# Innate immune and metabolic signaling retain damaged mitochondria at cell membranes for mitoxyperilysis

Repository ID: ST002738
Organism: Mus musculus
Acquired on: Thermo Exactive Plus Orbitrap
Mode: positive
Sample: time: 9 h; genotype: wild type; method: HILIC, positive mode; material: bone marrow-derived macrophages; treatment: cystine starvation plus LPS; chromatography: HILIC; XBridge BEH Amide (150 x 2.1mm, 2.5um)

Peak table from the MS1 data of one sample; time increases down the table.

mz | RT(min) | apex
456.3160 | 15.83 | 1.9e5
871.9950 | 15.87 | 1.6e6
872.4970 | 15.87 | 8.0e5
577.0448 | 15.87 | 7.7e5
659.0470 | 15.87 | 7.7e5
495.0424 | 15.87 | 6.2e5
677.9742 | 15.87 | 4.4e5
543.9813 | 15.87 | 3.5e5
597.5112 | 15.87 | 3.2e5
413.0390 | 15.87 | 3.2e5
821.9733 | 15.87 | 2.6e5
325.0972 | 15.87 | 2.6e5
419.9916 | 15.87 | 2.5e5
806.9936 | 15.87 | 2.4e5
309.2028 | 15.87 | 2.4e5
82.0262 | 15.87 | 2.3e5
567.9880 | 15.87 | 2.3e5
99.5121 | 15.87 | 2.1e5
514.6985 | 15.87 | 2.0e5
386.1263 | 15.91 | 1.2e6
233.0868 | 15.91 | 8.6e5
304.1234 | 15.91 | 8.1e5
741.0496 | 15.91 | 6.6e5
397.0924 | 15.91 | 6.3e5
550.1330 | 15.91 | 6.0e5
708.9897 | 15.91 | 5.8e5
584.9827 | 15.91 | 5.1e5
632.1348 | 15.91 | 4.8e5
91.6221 | 15.91 | 4.5e5
561.0981 | 15.91 | 3.9e5
479.0954 | 15.91 | 3.4e5
526.9628 | 15.91 | 3.3e5
251.1358 | 15.91 | 2.8e5
499.9828 | 15.91 | 2.7e5
754.0051 | 15.91 | 2.7e5
713.0046 | 15.91 | 2.5e5
292.9587 | 15.91 | 2.2e5
141.1384 | 15.91 | 2.2e5
759.9773 | 15.91 | 2.2e5
795.5086 | 15.91 | 2.2e5
433.2388 | 15.91 | 2.0e5
105.9969 | 15.91 | 2.0e5
413.2653 | 15.91 | 1.9e5
720.5143 | 15.95 | 2.4e6
638.0103 | 15.95 | 2.0e6
277.0886 | 15.95 | 1.3e6
105.0204 | 15.95 | 4.8e5
110.0199 | 15.95 | 4.1e5
227.1249 | 15.95 | 3.3e5
268.9513 | 15.95 | 2.7e5
690.9662 | 15.95 | 2.6e5
164.9478 | 15.95 | 2.6e5
554.9717 | 15.95 | 2.3e5
444.9592 | 15.95 | 2.0e5
778.9693 | 15.95 | 2.0e5
80.9477 | 15.98 | 2.4e6
679.5124 | 15.98 | 1.5e6
185.1806 | 15.98 | 5.8e5
667.9887 | 15.98 | 4.5e5
362.9561 | 15.98 | 3.8e5
130.0974 | 15.98 | 2.8e5
280.9532 | 15.98 | 2.6e5
237.1455 | 15.98 | 2.4e5
718.9768 | 15.98 | 2.3e5
515.3144 | 15.98 | 2.0e5
800.9791 | 15.98 | 2.0e5
745.6225 | 15.98 | 1.9e5
873.9970 | 15.98 | 1.8e5
268.8834 | 16.02 | 5.7e5
436.0109 | 16.02 | 4.9e5
721.5172 | 16.02 | 4.7e5
513.1265 | 16.02 | 4.4e5
128.9533 | 16.02 | 4.1e5
104.9642 | 16.02 | 3.9e5
750.4913 | 16.02 | 3.6e5
187.0629 | 16.02 | 3.1e5
529.0225 | 16.02 | 2.9e5
836.5077 | 16.02 | 2.6e5
90.6390 | 16.02 | 2.5e5
417.9792 | 16.02 | 2.2e5
433.2423 | 16.02 | 2.1e5
223.1299 | 16.06 | 2.0e5
686.0465 | 16.10 | 2.5e6
645.0459 | 16.10 | 1.8e6
809.5527 | 16.10 | 1.7e6
850.5530 | 16.10 | 1.6e6
891.5553 | 16.10 | 1.6e6
727.5503 | 16.10 | 1.4e6
686.5482 | 16.10 | 9.0e5
751.0398 | 16.10 | 6.7e5
241.1154 | 16.10 | 6.3e5
604.0457 | 16.10 | 6.1e5
838.0286 | 16.10 | 4.7e5
445.0595 | 16.10 | 3.5e5
293.2442 | 16.10 | 2.3e5
104.9804 | 16.10 | 1.9e5
775.5864 | 16.13 | 2.5e6
652.0817 | 16.13 | 2.5e6
734.5861 | 16.13 | 1.7e6
898.0895 | 16.13 | 1.7e6
